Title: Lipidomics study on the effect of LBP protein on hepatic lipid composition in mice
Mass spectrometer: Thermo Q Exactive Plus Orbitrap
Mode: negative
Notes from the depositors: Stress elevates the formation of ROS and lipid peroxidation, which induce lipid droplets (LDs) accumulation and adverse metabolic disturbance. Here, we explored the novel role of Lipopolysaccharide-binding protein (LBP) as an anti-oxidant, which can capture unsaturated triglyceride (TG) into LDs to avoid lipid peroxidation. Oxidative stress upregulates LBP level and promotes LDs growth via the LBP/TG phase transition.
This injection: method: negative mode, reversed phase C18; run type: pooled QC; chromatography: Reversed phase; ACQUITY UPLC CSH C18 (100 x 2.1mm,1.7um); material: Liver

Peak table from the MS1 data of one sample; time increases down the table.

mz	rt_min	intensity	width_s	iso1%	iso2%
931.484	11.69	9.8e4	7	-	-
1078.470	11.69	8.6e4	7	-	-
1173.284	11.71	9.0e5	5	106	110
223.026	11.71	6.4e5	7	-	-
816.608	11.71	5.8e5	7	-	-
239.058	11.71	5.1e5	5	-	-
1540.121	11.71	3.0e5	5	89	-
313.076	11.71	2.8e5	7	-	-
1562.102	11.71	1.7e5	5	-	-
214.998	11.71	1.5e5	45	-	-
778.572	11.73	9.1e5	8	48	-
652.540	11.73	8.5e5	9	-	-
318.735	11.73	7.2e5	9	-	-
908.544	11.73	5.4e5	7	48	-
892.639	11.73	5.2e5	7	58	-
764.556	11.73	5.0e5	7	44	-
998.528	11.73	4.9e5	7	58	16
679.559	11.73	4.2e5	12	38	-
924.526	11.73	3.2e5	7	59	39
831.655	11.73	3.0e5	7	60	24
852.525	11.73	2.9e5	7	51	56
940.495	11.73	2.2e5	8	64	-
894.621	11.73	1.9e5	7	62	-
698.545	11.73	1.9e5	7	40	-
992.513	11.73	1.8e5	7	78	-
892.533	11.73	1.8e5	5	-	-
247.808	11.73	1.7e5	12	-	-
714.541	11.73	1.6e5	12	-	-
920.511	11.73	1.5e5	5	-	-
879.540	11.73	1.5e5	5	-	-
1008.484	11.73	1.5e5	5	73	96
1590.137	11.73	1.4e5	5	-	-
878.528	11.73	1.2e5	5	-	-
981.500	11.73	8.8e4	5	-	-
653.544	11.75	9.7e5	8	46	18
628.522	11.75	4.2e5	7	46	-
1066.513	11.75	1.9e5	7	62	-
896.632	11.75	1.5e5	7	-	-
1060.498	11.75	1.2e5	7	-	-
730.557	11.75	1.0e5	7	-	-
868.605	11.78	9.2e5	7	55	17
817.607	11.78	6.3e5	7	54	20
805.640	11.78	5.6e5	7	45	-
855.591	11.78	2.1e5	52	-	-
704.541	11.78	1.9e5	7	-	-
936.593	11.78	1.7e5	4	-	-
873.629	11.78	1.4e5	7	-	-
839.632	11.78	9.6e4	14	-	-
486.349	11.78	8.3e4	65	-	-
974.617	11.80	1.7e5	8	45	-
1550.883	11.82	6.2e5	8	92	42
820.606	11.82	4.7e5	6	41	-
1483.399	11.82	3.3e5	6	-	-
1618.871	11.82	2.0e5	7	76	43
1517.893	11.82	1.4e5	6	-	-
865.568	11.82	1.3e5	14	-	-
842.624	11.85	3.7e5	7	-	-
1034.732	11.85	2.4e5	6	-	-
934.560	11.85	2.1e5	6	71	-
920.639	11.85	1.9e5	7	67	-
869.647	11.85	1.4e5	8	-	-
210.914	11.85	9.9e4	7	-	-
1041.601	11.85	8.8e4	6	68	-
979.630	11.87	6.6e5	7	56	-
828.585	11.87	5.7e5	7	55	-
952.622	11.87	4.3e5	7	-	-
678.556	11.87	3.9e5	6	-	-
943.670	11.87	3.0e5	6	59	-
857.671	11.87	2.5e5	7	55	-
1047.618	11.87	2.4e5	7	60	-
705.575	11.87	2.0e5	6	46	-
658.541	11.87	1.9e5	7	41	-
1020.610	11.87	1.8e5	6	-	-
896.571	11.87	9.8e4	6	-	-
969.596	11.87	8.5e4	15	-	-
1011.657	11.87	8.5e4	6	-	-
976.690	11.89	1.9e5	6	-	-
733.539	11.89	1.2e5	7	-	-
982.593	11.89	8.9e4	11	-	-
826.637	11.92	9.4e5	7	50	-
870.559	11.92	7.7e5	7	58	24
910.649	11.92	4.5e5	7	-	-
1279.818	11.92	4.3e5	7	73	26
914.605	11.92	3.0e5	7	49	13
866.622	11.92	2.9e5	7	51	-
917.653	11.92	2.8e5	7	59	-
938.545	11.92	2.5e5	8	63	-
1161.729	11.92	2.4e5	17	64	25
974.527	11.92	1.4e5	10	64	72
985.639	11.92	1.1e5	7	-	-
766.572	11.92	1.0e5	6	-	-
902.615	11.92	9.1e4	11	-	-
899.545	11.92	8.5e4	6	-	-
953.615	11.94	8.5e5	8	50	14
906.541	11.94	4.5e5	8	44	-
1263.824	11.94	4.2e5	7	70	32
807.612	11.94	3.5e5	8	36	26
1021.603	11.94	3.2e5	10	49	21
808.578	11.94	2.1e5	7	-	-
947.598	11.94	2.0e5	7	43	-
